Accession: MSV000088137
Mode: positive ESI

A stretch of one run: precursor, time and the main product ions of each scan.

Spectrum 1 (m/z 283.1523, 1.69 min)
idx,m/z,intensity %
1,70.0655,12
2,83.0606,9
3,84.0809,10
4,86.0965,11
5,109.0398,9
6,134.1388,7
7,142.1233,10
8,153.0659,11
9,164.9207,8
10,164.9301,8
11,185.7888,7
12,196.8836,7
13,198.1128,18
14,222.7686,7
15,249.0400,13
16,265.1194,10
17,265.1415,9
18,274.9872,8
19,283.1515,100

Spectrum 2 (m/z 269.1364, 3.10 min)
idx,m/z,intensity %
1,69.0338,2
2,81.0700,2
3,93.0700,3
4,95.0492,2
5,95.0856,2
6,97.0648,2
7,99.0441,4
8,105.0701,2
9,107.0857,3
10,109.0649,3
11,109.1013,2
12,119.0857,2
13,121.1014,2
14,123.0806,2
15,125.0600,3
16,127.0758,3
17,135.0807,2
18,145.1014,3
19,147.1169,2
20,149.0964,2
21,159.1171,2
22,209.1175,3
23,233.1539,3
24,235.1331,2
25,250.1523,2
26,251.1262,4
27,252.1594,2
28,269.1362,100

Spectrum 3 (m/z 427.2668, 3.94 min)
idx,m/z,intensity %
1,81.0699,5
2,91.8885,4
3,93.0700,6
4,95.0856,8
5,99.0441,5
6,101.0596,5
7,105.0700,4
8,107.0856,6
9,109.0651,4
10,109.1015,7
11,119.0859,7
12,123.0806,5
13,127.0756,4
14,133.1013,4
15,135.0807,4
16,137.0598,4
17,145.1013,7
18,147.1170,4
19,159.1165,5
20,161.1326,4
21,173.1329,4
22,209.1177,4
23,293.1740,5
24,301.1546,8
25,302.1580,7
26,375.2529,4
27,393.2279,4
28,427.2668,100
